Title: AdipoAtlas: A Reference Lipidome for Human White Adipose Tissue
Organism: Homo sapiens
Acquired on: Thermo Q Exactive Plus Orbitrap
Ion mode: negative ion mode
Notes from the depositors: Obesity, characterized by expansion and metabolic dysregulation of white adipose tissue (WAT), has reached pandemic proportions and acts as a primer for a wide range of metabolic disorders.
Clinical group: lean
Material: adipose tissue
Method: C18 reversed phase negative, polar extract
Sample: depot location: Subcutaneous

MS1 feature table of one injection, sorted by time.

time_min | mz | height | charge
11.90 | 780.826 | 5.2e4 | -
11.90 | 594.854 | 4.8e4 | -
11.90 | 402.885 | 6.2e4 | -
11.90 | 506.861 | 5.0e4 | -
11.90 | 634.891 | 4.0e4 | -
11.92 | 394.892 | 9.9e4 | -
11.92 | 380.863 | 4.6e4 | -
11.93 | 537.900 | 4.0e4 | -
11.95 | 216.937 | 7.2e4 | -
11.95 | 469.913 | 4.6e4 | -
11.96 | 494.339 | 5.5e4 | -
11.97 | 646.857 | 5.3e4 | -
11.98 | 216.937 | 6.2e4 | -
11.99 | 493.336 | 1.5e5 | -
12.03 | 536.884 | 8.2e4 | -
12.04 | 915.599 | 4.5e5 | 1
12.04 | 961.605 | 2.7e5 | 1
12.04 | 978.595 | 4.8e4 | 1
12.05 | 951.576 | 1.6e5 | 1
12.07 | 395.908 | 6.2e4 | -
12.09 | 762.540 | 5.6e4 | -
12.20 | 309.280 | 2.5e5 | 1
12.20 | 505.332 | 2.0e5 | 1
12.20 | 116.921 | 1.5e5 | -
12.20 | 413.222 | 6.5e4 | -
12.21 | 587.236 | 9.8e5 | 1
12.21 | 156.981 | 7.6e4 | -
12.21 | 590.235 | 5.5e4 | -
12.22 | 550.200 | 8.8e4 | -
12.22 | 533.417 | 4.3e4 | -
12.22 | 160.935 | 2.8e5 | -
12.22 | 507.401 | 4.0e4 | -
12.23 | 115.921 | 1.1e6 | -
12.23 | 136.863 | 8.6e5 | -
12.23 | 139.007 | 3.4e5 | -
12.23 | 159.975 | 1.9e5 | -
12.23 | 589.232 | 1.7e5 | -
12.23 | 293.176 | 1.0e5 | -
12.23 | 549.197 | 7.4e4 | -
12.24 | 284.267 | 4.5e5 | -
12.24 | 283.264 | 3.6e5 | -
12.24 | 482.213 | 9.8e4 | 1
12.24 | 481.209 | 7.5e4 | -
12.24 | 508.395 | 5.3e4 | 1
12.24 | 325.184 | 4.2e4 | -
12.25 | 516.427 | 3.0e5 | 1
12.25 | 506.398 | 1.4e5 | -
12.25 | 134.875 | 4.5e4 | -
12.25 | 556.217 | 4.4e4 | -
12.26 | 591.355 | 4.4e5 | -
12.26 | 186.929 | 2.8e5 | -
12.26 | 617.184 | 7.8e4 | -
12.26 | 351.252 | 7.2e4 | -
12.26 | 417.244 | 5.9e4 | -
12.26 | 651.461 | 5.4e4 | -
12.26 | 384.193 | 5.3e4 | -
12.26 | 383.189 | 4.9e4 | -
12.26 | 488.230 | 4.8e4 | -
12.26 | 446.242 | 4.8e4 | -
12.27 | 100.933 | 7.0e5 | -
12.27 | 414.225 | 9.9e4 | 1
12.27 | 285.271 | 8.5e4 | -
12.27 | 187.942 | 7.3e4 | -
12.27 | 159.939 | 6.8e4 | -
12.27 | 652.465 | 5.2e4 | 1
12.27 | 398.248 | 4.8e4 | -
12.27 | 160.974 | 4.5e4 | -
12.27 | 397.244 | 4.4e4 | -
12.27 | 420.243 | 4.3e4 | -
12.27 | 161.936 | 4.1e4 | -
12.28 | 601.384 | 2.7e5 | 1
12.28 | 352.255 | 8.4e4 | -
12.28 | 254.917 | 2.7e5 | -
12.28 | 618.374 | 1.8e5 | 1
12.28 | 592.358 | 1.4e5 | -
12.28 | 593.351 | 1.4e5 | 1
12.28 | 618.188 | 9.3e4 | 1
12.28 | 265.148 | 7.6e4 | -
12.28 | 624.205 | 4.6e4 | -
12.28 | 311.169 | 4.5e4 | -
12.28 | 117.919 | 4.1e4 | -
12.28 | 113.926 | 4.0e4 | -
12.29 | 101.934 | 9.1e4 | -
12.29 | 466.235 | 8.8e4 | 1
12.29 | 418.247 | 6.7e4 | -
12.29 | 465.232 | 5.8e4 | -
12.29 | 686.175 | 5.5e4 | 1
12.29 | 602.210 | 5.3e4 | -
12.29 | 451.292 | 4.5e4 | -
12.29 | 445.239 | 4.5e4 | -
12.29 | 601.207 | 4.4e4 | -
12.29 | 685.172 | 4.3e4 | -
12.35 | 413.196 | 5.8e4 | -
12.35 | 412.192 | 4.5e4 | -
12.37 | 754.163 | 4.0e4 | -
12.41 | 507.351 | 5.8e4 | 1
12.43 | 216.937 | 4.3e4 | -
12.46 | 617.370 | 2.2e5 | -
12.47 | 644.389 | 1.1e5 | 1
12.47 | 619.367 | 7.6e4 | 1
